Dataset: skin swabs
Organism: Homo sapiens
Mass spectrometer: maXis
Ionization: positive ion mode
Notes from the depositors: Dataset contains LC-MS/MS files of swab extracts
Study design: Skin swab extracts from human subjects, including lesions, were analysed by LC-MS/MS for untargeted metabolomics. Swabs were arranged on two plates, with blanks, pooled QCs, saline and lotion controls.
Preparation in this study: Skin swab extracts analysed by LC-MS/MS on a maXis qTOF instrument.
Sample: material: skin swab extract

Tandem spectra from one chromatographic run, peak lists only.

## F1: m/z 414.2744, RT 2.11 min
strong (>30%): 228.1239 414.2711
medium (5-30%): 114.0905 167.9672 175.1197 184.9858 195.0822 202.1413 205.0968 220.1617 229.1210 240.1256 240.1704 241.1214 260.1048 263.1275 264.1844 281.1035 318.0835 350.1872 367.0691
weak (<5%): 254.1559 371.1994

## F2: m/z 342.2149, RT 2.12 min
strong (>30%): 103.0743 135.0814 189.0292 253.9094 279.1567 281.1200 297.1470 298.1260 298.1613 299.1695 308.1300 316.1251 319.1208 322.1735 325.1353 326.0838
medium (5-30%): 198.8053 228.1154

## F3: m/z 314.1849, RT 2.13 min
strong (>30%): 297.1511
medium (5-30%): 133.0863 191.0941 200.1067 212.1618 216.0988 229.0907 237.1576 246.0621 251.1712 256.1539 263.1579 274.1818 284.1837 298.0240 298.1594 312.3155
weak (<5%): 130.9391 255.1165 295.2023 297.3210

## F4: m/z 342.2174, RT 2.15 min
strong (>30%): 253.1320 297.1537 322.1206
medium (5-30%): 117.0903 120.0648 151.0889 191.8551 246.1271 257.1040 279.1059 279.9928 297.1925 298.1498 303.0153 316.0403 320.8904 340.2061 340.2619

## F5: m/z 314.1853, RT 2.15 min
strong (>30%): 297.1526
medium (5-30%): 99.1159 131.0719 133.0824 133.1062 163.0970 177.1153 212.1639 236.1210 239.1371 249.2422 251.1382 252.1529 267.1667 269.1593 279.1390 295.1207 298.1555 300.0048 312.1801
weak (<5%): 133.1676

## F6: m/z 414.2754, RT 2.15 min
strong (>30%): 162.0314 177.9545 193.9029 196.0897 220.1473 228.1214 235.1421 251.0177 315.0354 352.2259 391.2187
medium (5-30%): 164.1792 262.1278 312.1780 345.1711

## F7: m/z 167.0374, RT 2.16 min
strong (>30%): 167.0340
medium (5-30%): 79.0546 149.1218

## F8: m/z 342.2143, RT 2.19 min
strong (>30%): 297.1531
medium (5-30%): 130.0866 147.0678 172.9476 177.1062 251.1427 289.1624 298.1586 321.1602 325.1535 337.2078 340.1664
weak (<5%): 164.0372 325.1823

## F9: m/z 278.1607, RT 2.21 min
strong (>30%): 188.1279
medium (5-30%): 185.9876 231.0936 233.0649 234.0857 245.1024 259.1190 259.2169 260.0860 273.0186 276.1226
weak (<5%): 100.0756 225.1089

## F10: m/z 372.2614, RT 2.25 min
strong (>30%): 327.2030 354.2134 372.2611
medium (5-30%): 103.0388 116.0675 133.0868 160.0964 161.1017 177.1134 204.1293 248.1408 256.1309 265.1402 325.1965 326.2237 328.2058 336.2057 357.2094
weak (<5%): 103.0841 176.1274 221.1416 248.1820 265.1583 283.1790 325.1599 329.1637 355.2319 370.1866

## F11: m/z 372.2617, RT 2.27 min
strong (>30%): 327.2038 372.2627
medium (5-30%): 133.0860 177.1115 309.1461 328.2033 354.2134 355.2159
weak (<5%): 88.0847 89.0555 103.0412 116.0730 131.0687 163.0974 176.1385 189.1124 220.1592 223.1545 239.1509 248.1574 265.1646 273.0696 292.1740 294.1905 328.0652 336.2041 354.1488 357.2099

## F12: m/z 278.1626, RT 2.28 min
strong (>30%): 142.0907 168.0804 169.0854 188.1257 231.0819 261.1013 278.1602
medium (5-30%): 202.1241 212.0189 222.1182

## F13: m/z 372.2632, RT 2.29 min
strong (>30%): 327.1992 372.2590
medium (5-30%): 133.0850 239.1530 264.1695 328.2038 354.2084
weak (<5%): 175.0945 177.1030 177.1266 195.1198 197.0763 204.1268 211.1350 224.0413 240.1451 251.1322 258.0679 326.1296 326.2220 355.1630 356.1598 357.0589 357.2271 370.2458

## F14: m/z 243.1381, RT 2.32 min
strong (>30%): 197.1268 243.1349
medium (5-30%): 84.0457 162.8715 197.1689 198.1320 225.1329
weak (<5%): 192.0184

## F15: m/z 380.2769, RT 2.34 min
strong (>30%): 187.1434 205.1557 335.2188
medium (5-30%): 159.1223 188.1275 205.0334 299.1977 317.2102 336.2247
weak (<5%): 75.0882 160.0723 189.1271 206.1860 287.8398 294.1914 318.2081 336.2733 338.1761 378.2094

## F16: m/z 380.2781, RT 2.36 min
strong (>30%): 205.1521 335.2177
medium (5-30%): 75.1022 144.1042 153.0719 170.1136 183.9662 187.1434 188.1341 206.1469 271.1747 299.1897 317.2071 336.2238 338.1198 363.1846
weak (<5%): 157.0604 267.1226 315.1659 318.2151 333.2353 334.1327 336.1824 344.0407 361.1410 364.1739 372.1851 378.2087

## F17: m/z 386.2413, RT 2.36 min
strong (>30%): 111.1207 133.0883 313.1828 340.3495 341.1779 368.2201
medium (5-30%): 136.0796 174.1081 197.1653 226.1114 229.1042 262.1009 295.1704 324.1504 326.1778 342.1933 352.0844 366.2001 368.1887 369.2257 371.2370

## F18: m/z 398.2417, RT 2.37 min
strong (>30%): 133.1002 144.0676 204.1263 248.1523 292.1769 354.2076 380.2191 398.2449
medium (5-30%): 115.9579 133.0815 140.0637 205.1230 249.1396 254.1376 272.9979 296.1761 303.9328 311.1288 328.3569 372.2624 384.2223 396.2292

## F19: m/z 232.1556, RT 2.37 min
strong (>30%): 232.1545
medium (5-30%): 95.0594 102.0918 185.1183 188.1160
weak (<5%): 170.1177

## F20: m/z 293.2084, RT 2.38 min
strong (>30%): 188.1273 248.1504
medium (5-30%): 170.1214 189.1330 206.1381 249.1548 253.2211
weak (<5%): 129.0519 190.1378 199.1329 259.1135 276.2214

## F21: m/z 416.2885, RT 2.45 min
strong (>30%): 371.2251 416.2828
medium (5-30%): 89.0625 177.1087 372.2332 398.2388
weak (<5%): 133.0886 174.1151 178.1182 195.1080 210.1326 221.1252 239.0484 283.2006 309.1921 353.1851 355.1829 358.6663 369.2304 370.2464 373.2274 380.2309 399.2066 399.2285 399.2502 400.2022 414.2313 414.7358

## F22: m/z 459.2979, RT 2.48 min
strong (>30%): 248.1488 442.2604 443.2668
medium (5-30%): 133.0855 160.0999 167.1316 204.1234 205.1243 214.0836 215.1356 219.1516 253.0754 256.1196 292.1743 308.2149 315.1051 336.1940 337.2086 381.2297 412.2497 413.2549 414.2736 425.2493 444.2659 445.2592 457.2758
weak (<5%): 101.0618 174.1111

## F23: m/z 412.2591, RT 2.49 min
strong (>30%): 103.0378 218.1386 219.1532 234.1828 260.1467 262.1628 274.9958 306.1956 393.1627 398.2455 410.3669
medium (5-30%): 192.0340 202.1096 210.1105 218.7854 228.1132 231.0486 234.1477 263.1693 307.2008 327.1923 370.2348 371.2277

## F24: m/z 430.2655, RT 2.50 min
strong (>30%): 430.2622
medium (5-30%): 89.0675 103.0388 116.0350 129.0989 133.0825 144.0641 177.1078 218.1411 221.1379 228.1161 235.1125 244.1398 252.1485 260.1514 266.0868 299.1077 318.1559 339.1908 340.1991 385.2110 411.2113 412.2452 412.2747 413.2527 413.3753 428.1372 428.2548

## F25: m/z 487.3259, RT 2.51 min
strong (>30%): 204.1227 442.2621
medium (5-30%): 160.0968 248.1527 292.1777 336.2041 380.2364 424.2573 442.3260 443.2658 444.2414 472.2635
weak (<5%): 136.0773 234.1386 254.1683 281.1363 283.1700 306.1853 327.0854 337.2137 352.1382 352.2415 367.2162 385.9533 414.2669 445.2679 477.5571 485.2081

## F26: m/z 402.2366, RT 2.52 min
strong (>30%): 385.2034
medium (5-30%): 89.0598 103.0395 133.0869 177.1116 245.0923 386.2115
weak (<5%): 76.0767 119.0651 131.0706 147.0549 163.0979 175.0954 191.0949 192.0988 235.1104 244.1810 279.1471 290.1387 295.1761 339.1971 341.1794 342.1871 367.2085 368.2120 377.9990 383.1301 386.2878

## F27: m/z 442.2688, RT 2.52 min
strong (>30%): 204.1246 248.1482 292.1768 442.2706
medium (5-30%): 99.0462 116.0739 130.0884 220.1577 228.1196 229.1299 235.1206 249.1522 250.1640 264.1848 265.1883 292.1490 292.2271 313.1121 336.2078 360.7776 370.2391 380.2264 399.1898 399.2379 414.2721 414.3174 415.2724 424.2415

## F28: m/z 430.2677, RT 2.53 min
strong (>30%): 228.1143 412.2587 413.2470 430.2632
medium (5-30%): 86.0569 163.0753 172.0456 207.1192 211.1404 223.1068 228.0826 265.0495 275.1042 311.1785 339.1753 342.0121 363.9954 369.2955 385.1652 385.2159 386.2224 399.1878 406.1495 408.1159 412.2229 413.0857 415.2593 428.2359

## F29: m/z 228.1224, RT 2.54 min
strong (>30%): 84.9600 109.0630 128.9495 149.1013 165.0396 174.1121 181.0362 186.9650 193.1262 209.1684
medium (5-30%): 204.9654

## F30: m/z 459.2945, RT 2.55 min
strong (>30%): 415.2538 442.2622
medium (5-30%): 87.0432 103.0468 151.0561 204.1313 211.1091 218.1375 221.1384 223.0892 228.1150 240.1344 265.1597 292.1721 301.9605 306.1890 307.2001 327.2253 345.1521 351.2182 412.2560 416.2450 421.1091 442.2135 443.2699 445.2659 456.2737 457.1669

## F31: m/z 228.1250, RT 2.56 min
strong (>30%): 117.9342 138.9310 145.9454 146.9673 165.0167 166.9244 181.9486 186.9579 204.9625 210.0265
medium (5-30%): 178.8040

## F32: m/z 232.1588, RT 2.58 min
strong (>30%): 102.0650 102.0920 151.9337 188.1316 189.1265 190.0561 214.1391
medium (5-30%): 157.0853 170.1266 180.0277 193.0195 196.1315 197.1097

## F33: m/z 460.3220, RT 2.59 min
strong (>30%): 415.2521
medium (5-30%): 133.0850 177.1166 195.0872 228.1186 255.1301 265.1628 327.2023 371.2398 416.2611 417.2512 442.2714 443.2134 443.2817
weak (<5%): 89.0520 103.0347 113.0662 130.0703 131.0701 212.0655 221.1214 221.1916 283.1781 307.2118 339.2478 397.2165 398.0816 405.2040

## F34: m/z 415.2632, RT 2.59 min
strong (>30%): 89.0596 133.0851 177.1111
medium (5-30%): 131.0700 134.0871 196.1202 228.1232 265.1722 309.1904 327.1870 328.2078 371.0813 371.2130 413.2299
weak (<5%): 130.0807 155.0315 166.0327 175.1045 178.1158 187.0879 221.1293 223.1480 304.1180 353.2261 354.2129 371.1740 371.2503 405.7296

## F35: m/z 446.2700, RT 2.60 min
strong (>30%): 429.2409 430.2466 446.2651
medium (5-30%): 103.0422 121.0887 131.0737 133.0905 177.0124 177.1202 178.1210 188.1057 208.1295 209.1400 217.0896 235.1286 239.1590 279.1531 304.0560 307.2000 323.1817 327.2069 341.0230 372.1907 384.1742 419.1455 429.3358 431.2431 443.2961

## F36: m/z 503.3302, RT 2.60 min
strong (>30%): 486.2945
medium (5-30%): 160.0974 204.1263 248.1171 248.1484 249.1564 292.1749 306.2042 309.2335 336.2018 351.2369 380.2250 424.2492 456.2796 459.3142 468.2742 487.2905 488.2948 501.2948
weak (<5%): 116.0694 204.2396 215.1339 220.1535 263.1830 381.2253 424.2838 456.8233 471.2216

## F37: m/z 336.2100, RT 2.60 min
strong (>30%): 76.0800 104.0589 113.0622 186.0948 204.9787 206.1168 228.0870 239.1363 274.1897 290.1585 290.1948 294.9736 301.1674 312.9983 314.0402 317.1234 320.0381
medium (5-30%): 206.1432 307.8623 318.1873 321.2287 334.1730

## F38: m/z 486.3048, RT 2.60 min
strong (>30%): 204.1231 248.1470 292.1743 336.1983 380.2218 442.2621
medium (5-30%): 133.0865 160.0923 168.1365 195.0916 220.1655 229.0892 267.1164 276.8291 293.1762 320.0835 337.2036 345.1647 352.2357 409.1471 422.2251 426.1880 443.2713 445.2287 458.2819 468.2847 470.2585 472.2762

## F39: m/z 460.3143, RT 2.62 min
strong (>30%): 442.2622 460.3112
medium (5-30%): 133.0860 195.0980 415.2514 416.2562 443.2079 443.2790
weak (<5%): 103.0374 118.0810 132.1019 143.1057 176.1222 236.1245 243.1321 254.1401 255.1308 256.1275 263.1628 277.1181 305.0011 325.1662 414.2679 424.2591 437.9297 442.4247 443.1714 457.2781

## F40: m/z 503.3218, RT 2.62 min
strong (>30%): 486.2906
medium (5-30%): 160.0949 204.1228 248.1487 292.1735 336.2002 337.2036 380.2200 458.3033 487.2946 488.2983
weak (<5%): 116.0762 133.0869 205.1268 220.1494 262.1714 293.1765 308.2076 381.2311 421.7420 424.2541 468.2769 468.3069 469.2914 489.2928 501.3104

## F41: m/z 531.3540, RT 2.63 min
strong (>30%): 336.2045 486.2882
medium (5-30%): 162.0915 186.0888 190.1130 204.1226 234.1347 248.1503 262.1683 265.1877 292.1746 337.2074 337.2301 380.2263 447.2270 468.2781 487.2903 511.9403 516.3005 517.3054 529.2277
weak (<5%): 261.0724 263.0777 264.1816 451.0049 520.2804 529.2955 531.3568

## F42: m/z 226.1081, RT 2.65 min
strong (>30%): 191.1443 226.1072
medium (5-30%): 113.0194 144.9214 160.9682 162.0053 166.0299 186.9518 186.9792 189.1326 189.1519 198.0770

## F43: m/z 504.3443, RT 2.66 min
strong (>30%): 89.0628 177.1113 299.1685 459.2787 460.2742
medium (5-30%): 116.0676 132.0673 133.0921 160.0994 206.1391 220.1500 248.1490 266.9538 298.1643 308.2035 309.1943 325.1160 327.2009 350.9335 351.9076 371.2340 379.1461 449.2097 459.3715 486.2903 487.2893 502.2607 502.3136

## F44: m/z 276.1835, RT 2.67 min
strong (>30%): 106.0833 176.9208 187.0251 191.1131 193.9256 215.0608 215.1311 258.1774 276.1810
medium (5-30%): 163.0533 192.0899 225.1236 229.9902 233.1245 241.0415 258.8716 259.1693

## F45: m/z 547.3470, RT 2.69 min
strong (>30%): 530.3135 531.3188
medium (5-30%): 160.0939 204.1207 218.1407 248.1479 262.1624 292.1750 306.1940 336.1991 337.2041 350.2129 380.2226 424.2453 500.2995 501.3044 502.3196 512.3123 532.3273
weak (<5%): 219.1494 249.1499 263.1726 381.2257 468.2755 481.2657 533.3209 545.2535 545.3287

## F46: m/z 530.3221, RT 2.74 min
strong (>30%): 336.2031 337.2112 502.3215 530.3187
medium (5-30%): 156.0748 164.9280 166.9129 174.0920 191.0965 229.0751 248.1509 253.8949 277.1423 292.1739 292.2035 321.0739 337.8129 380.2381 399.1893 417.1565 426.2179 462.0285 487.2625 488.9665 495.2456 513.2565 514.2814 524.2659

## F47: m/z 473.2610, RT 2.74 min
strong (>30%): 103.0372 177.1170 191.0822 205.1280 213.9212 217.0840 221.1090 229.0963 235.1190 259.1685 263.1453 277.1442 279.1478 291.0702 295.0695 322.2012 323.1642 363.2436 370.2504 423.2026 447.1924 456.2817 459.2688 459.3111
medium (5-30%): 223.1116 398.2533 406.0186 409.2762

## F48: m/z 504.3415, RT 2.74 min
strong (>30%): 103.0381 103.0953 110.0652 133.0933 163.0947 165.0922 177.1280 187.0842 195.9598 223.0257 226.1012 228.1203 229.1265 267.1046 280.1523 291.1489 318.0883 326.0554 380.2067 420.2218 441.2382 446.2159 459.2718 459.2956 460.2921 485.2598 486.2979 487.2359

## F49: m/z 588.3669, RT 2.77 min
strong (>30%): 350.2163 394.2426 544.3318 574.3431
medium (5-30%): 97.0996 110.0736 160.0982 204.1301 235.1472 248.1511 262.1733 269.0748 300.0062 306.1957 328.1710 336.2043 424.2605 468.2970 483.2992 505.0995 541.2626 543.3261 545.3284 545.3722 547.3409 547.3730 586.3051 588.3648

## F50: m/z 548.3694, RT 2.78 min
strong (>30%): 548.3738
medium (5-30%): 133.0887 503.2448 503.3016 504.3021
weak (<5%): 89.0633 131.0705 132.1099 133.1134 134.0887 157.0836 177.0922 177.1152 221.1158 226.1094 229.0973 239.1575 263.1690 310.2156 421.5122 471.4760 504.2675 505.2990 530.2437 530.3026 530.3348 545.2770 546.2775

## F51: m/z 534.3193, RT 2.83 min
strong (>30%): 517.2816
medium (5-30%): 89.0589 103.0389 133.0857 147.0610 175.0999 177.1100 191.0926 197.1294 207.1172 215.1464 265.1403 267.1778 284.1472 298.1798 305.1467 309.1906 310.1925 405.1771 406.8806 454.7202 459.2767 471.2748 473.2579 503.2866 512.0074 517.3519 518.2860
